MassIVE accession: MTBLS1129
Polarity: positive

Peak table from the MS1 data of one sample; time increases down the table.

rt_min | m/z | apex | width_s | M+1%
3.78 | 913.889 | 1.5e4 | 2 | 25
3.78 | 914.495 | 1.1e4 | 2 | -
3.78 | 761.583 | 9.1e3 | 3 | 204
3.78 | 914.691 | 6.4e3 | 3 | -
3.78 | 913.690 | 6.0e3 | 2 | -
3.78 | 768.235 | 4.9e3 | 2 | -
3.78 | 921.887 | 4.1e3 | 3 | -
3.78 | 921.684 | 3.6e3 | 2 | -
3.78 | 768.069 | 3.3e3 | 2 | 145
3.78 | 914.297 | 1.6e4 | 3 | -
3.78 | 165.070 | 1.2e4 | 2 | -
3.78 | 152.062 | 7.8e3 | 2 | -
3.79 | 239.966 | 6.5e3 | 14 | -
3.79 | 166.076 | 3.0e3 | 2 | -
3.79 | 385.147 | 1.6e4 | 2 | 15
3.81 | 168.023 | 3.2e3 | 2 | -
3.82 | 239.962 | 5.8e3 | 2 | -
3.82 | 204.174 | 4.6e3 | 2 | -
3.82 | 782.565 | 3.2e3 | 6 | -
3.83 | 165.045 | 5.3e3 | 2 | -
3.83 | 676.794 | 4.8e3 | 2 | 67
3.83 | 844.448 | 4.6e3 | 3 | -
3.83 | 218.974 | 2.9e3 | 9 | -
3.83 | 657.822 | 2.7e3 | 1 | -
3.83 | 844.251 | 5.8e3 | 2 | -
3.83 | 844.054 | 4.9e3 | 2 | -
3.83 | 844.647 | 3.7e3 | 1 | -
3.84 | 315.176 | 3.3e3 | 3 | -
3.84 | 399.770 | 3.5e3 | 27 | -
3.85 | 389.249 | 2.8e3 | 3 | -
3.86 | 166.076 | 1.1e4 | 2 | -
3.86 | 256.168 | 5.5e3 | 2 | -
3.86 | 787.598 | 2.9e3 | 3 | -
3.87 | 393.223 | 3.8e3 | 2 | -
3.88 | 782.555 | 5.6e3 | 3 | -
3.88 | 783.571 | 3.3e3 | 5 | -
3.91 | 760.585 | 1.4e4 | 14 | -
3.91 | 786.600 | 6.7e3 | 6 | -
3.91 | 723.455 | 5.3e3 | 2 | -
3.91 | 857.468 | 2.9e3 | 3 | -
3.92 | 774.843 | 7.5e3 | 2 | -
3.92 | 723.256 | 6.5e3 | 2 | -
3.92 | 903.894 | 4.4e3 | 3 | -
3.92 | 986.064 | 2.9e3 | 3 | -
3.93 | 903.817 | 5.2e3 | 2 | -
3.95 | 841.972 | 3.7e3 | 2 | -
3.95 | 831.451 | 3.4e3 | 2 | -
3.96 | 842.104 | 3.4e3 | 3 | -
3.96 | 757.302 | 1.6e4 | 3 | -
3.96 | 841.508 | 1.2e4 | 4 | -
3.96 | 723.188 | 7.1e3 | 4 | -
3.96 | 942.299 | 3.5e3 | 4 | -
3.96 | 883.412 | 2.8e3 | 5 | -
3.97 | 797.218 | 1.4e4 | 5 | -
3.97 | 946.563 | 5.9e3 | 3 | -
3.97 | 239.966 | 3.8e3 | 2 | -
3.97 | 883.531 | 3.6e3 | 5 | -
3.97 | 946.500 | 6.9e3 | 3 | -
3.98 | 890.948 | 7.8e3 | 2 | -
3.98 | 799.316 | 5.0e3 | 3 | -
3.98 | 688.774 | 4.0e3 | 3 | -
3.98 | 782.561 | 5.3e3 | 5 | -
3.98 | 834.607 | 3.1e3 | 2 | -
4.00 | 786.595 | 6.3e3 | 10 | -
4.00 | 658.746 | 6.3e3 | 4 | -
4.00 | 783.573 | 3.6e3 | 5 | -
4.01 | 198.941 | 1.3e4 | 1 | -
4.02 | 934.374 | 5.1e3 | 3 | -
4.03 | 255.945 | 7.0e3 | 16 | -
4.03 | 992.774 | 3.7e3 | 4 | -
4.03 | 841.450 | 8.4e3 | 2 | -
4.03 | 690.805 | 5.6e3 | 4 | -
4.03 | 992.647 | 5.2e3 | 3 | -
4.04 | 756.546 | 6.3e3 | 6 | -
4.04 | 782.568 | 4.7e3 | 7 | -
4.04 | 834.751 | 2.9e3 | 3 | -
4.06 | 366.140 | 4.9e3 | 15 | -
4.07 | 841.392 | 5.6e3 | 2 | -
4.07 | 512.197 | 4.6e3 | 13 | -
4.07 | 657.233 | 4.3e3 | 16 | -
4.07 | 797.161 | 6.2e3 | 3 | -
4.07 | 723.390 | 4.4e3 | 2 | -
4.08 | 621.213 | 3.2e3 | 11 | -
4.09 | 857.027 | 9.2e3 | 3 | -
4.09 | 797.321 | 4.6e3 | 3 | -
4.09 | 758.556 | 3.6e3 | 3 | -
4.10 | 239.966 | 3.8e3 | 3 | -
4.10 | 783.567 | 3.1e3 | 8 | -
4.10 | 786.603 | 6.9e3 | 4 | -
4.10 | 829.437 | 2.9e3 | 2 | -
4.13 | 296.118 | 4.4e3 | 2 | -
4.13 | 841.977 | 3.0e3 | 3 | -
4.13 | 786.595 | 4.6e3 | 4 | -
4.13 | 299.111 | 4.3e3 | 2 | -
4.13 | 872.880 | 2.8e3 | 2 | -
4.14 | 799.322 | 3.3e3 | 3 | -
4.14 | 934.322 | 2.9e3 | 2 | -
4.15 | 797.055 | 4.0e3 | 3 | -
4.17 | 375.234 | 3.7e3 | 2 | -
4.18 | 882.469 | 2.9e3 | 2 | -
4.19 | 393.223 | 3.1e3 | 4 | -
4.21 | 487.155 | 4.3e3 | 2 | -
4.21 | 493.165 | 2.9e3 | 1 | -
4.21 | 357.137 | 3.5e3 | 4 | -
4.21 | 882.572 | 2.9e3 | 2 | -
4.22 | 261.110 | 3.5e3 | 2 | -
4.23 | 239.966 | 4.6e3 | 8 | -
4.24 | 761.585 | 3.3e3 | 3 | -
4.25 | 786.589 | 3.7e3 | 3 | -
4.27 | 851.787 | 6.6e3 | 2 | -
4.27 | 479.142 | 2.0e4 | 3 | 19
4.27 | 929.125 | 6.4e3 | 5 | -
4.27 | 851.702 | 6.0e3 | 4 | -
4.28 | 472.132 | 3.1e3 | 2 | -
4.29 | 852.129 | 3.1e3 | 7 | -
4.29 | 782.553 | 2.8e3 | 2 | -
4.29 | 202.216 | 6.9e3 | 2 | -
4.29 | 292.073 | 3.3e3 | 4 | -
4.30 | 290.074 | 7.2e3 | 5 | -
4.30 | 760.585 | 4.7e3 | 13 | -
4.31 | 353.229 | 5.0e3 | 2 | -
4.33 | 782.581 | 3.2e3 | 2 | -
4.34 | 918.213 | 3.7e3 | 3 | -
4.34 | 851.950 | 2.7e3 | 2 | -
4.35 | 199.183 | 1.1e4 | 2 | -
4.38 | 239.966 | 5.6e3 | 7 | -
4.39 | 226.215 | 2.8e3 | 2 | -
4.40 | 167.548 | 3.3e3 | 20 | -
4.40 | 163.075 | 3.2e3 | 2 | -
4.40 | 246.151 | 5.9e3 | 4 | -
4.42 | 216.101 | 4.0e3 | 3 | -
4.42 | 236.999 | 3.9e3 | 7 | -
4.42 | 782.564 | 2.9e3 | 11 | -
4.43 | 210.185 | 3.1e3 | 3 | -
4.44 | 90.526 | 3.3e3 | 23 | -
4.44 | 219.896 | 2.8e3 | 20 | -
4.45 | 851.868 | 3.0e3 | 2 | -
4.49 | 231.910 | 4.6e3 | 3 | -
4.50 | 239.969 | 5.7e3 | 3 | -
4.51 | 198.941 | 1.1e4 | 2 | -
4.51 | 188.918 | 9.1e3 | 1 | -
4.51 | 231.908 | 6.3e3 | 4 | -
4.51 | 273.955 | 5.1e3 | 85 | -
4.52 | 657.234 | 2.8e3 | 11 | -
4.53 | 282.907 | 2.8e3 | 2 | -
4.54 | 126.988 | 3.1e3 | 4 | -
4.54 | 181.123 | 2.9e3 | 3 | -
4.57 | 557.221 | 9.8e3 | 2 | 32
4.57 | 257.975 | 2.7e3 | 3 | -
4.58 | 236.999 | 3.6e3 | 3 | -
4.60 | 231.907 | 4.9e3 | 8 | -
4.60 | 287.173 | 7.7e3 | 2 | -
4.62 | 219.899 | 2.9e3 | 8 | -
4.62 | 367.136 | 5.3e3 | 2 | -
4.62 | 786.595 | 3.1e3 | 12 | -
4.64 | 250.177 | 1.1e4 | 7 | -
4.65 | 239.966 | 6.3e3 | 3 | -
4.65 | 256.954 | 2.7e3 | 32 | -
4.66 | 627.533 | 3.0e3 | 30 | -
4.66 | 219.896 | 2.7e3 | 3 | -
4.66 | 231.910 | 4.8e3 | 3 | -
4.66 | 237.002 | 3.9e3 | 2 | -
4.67 | 279.092 | 9.5e3 | 54 | 19
4.67 | 239.969 | 6.3e3 | 3 | -
4.67 | 301.076 | 3.6e3 | 44 | -
4.73 | 282.907 | 2.9e3 | 11 | -
4.73 | 292.153 | 1.5e4 | 3 | 14
4.73 | 282.903 | 2.8e3 | 9 | -
4.76 | 165.046 | 5.6e3 | 126 | -
4.77 | 156.041 | 7.2e3 | 125 | -
4.77 | 176.554 | 3.5e3 | 90 | -
4.77 | 255.010 | 2.7e3 | 28 | -
4.77 | 239.966 | 6.5e3 | 7 | -
4.78 | 206.190 | 2.7e3 | 2 | -
4.78 | 359.289 | 3.8e3 | 2 | -
4.80 | 239.969 | 6.2e3 | 5 | 22
4.81 | 126.989 | 4.2e3 | 13 | -
4.82 | 272.933 | 6.9e3 | 11 | -
4.83 | 244.638 | 3.9e3 | 2 | -
4.83 | 790.555 | 3.0e3 | 11 | -
4.83 | 355.263 | 2.5e4 | 2 | 22
4.83 | 353.157 | 1.3e4 | 3 | 18
4.83 | 373.271 | 7.8e3 | 3 | 26
4.83 | 224.124 | 2.8e3 | 2 | -
4.84 | 265.106 | 3.2e3 | 2 | -
4.84 | 225.911 | 2.7e3 | 29 | -
4.86 | 240.232 | 6.6e3 | 2 | -
4.86 | 365.277 | 1.1e4 | 2 | -
4.86 | 343.294 | 5.5e3 | 2 | -
4.87 | 255.157 | 3.3e3 | 3 | -
4.87 | 219.899 | 2.8e3 | 3 | -
4.88 | 229.142 | 2.9e3 | 3 | -
4.89 | 593.333 | 1.2e4 | 3 | 31
4.89 | 231.907 | 5.3e3 | 9 | -
4.89 | 219.896 | 3.2e3 | 11 | -
4.89 | 350.143 | 3.0e3 | 3 | -
4.89 | 316.145 | 3.0e3 | 2 | 43
4.90 | 171.139 | 2.8e3 | 2 | -
4.90 | 256.263 | 2.8e3 | 2 | -
4.91 | 301.282 | 3.0e3 | 2 | -
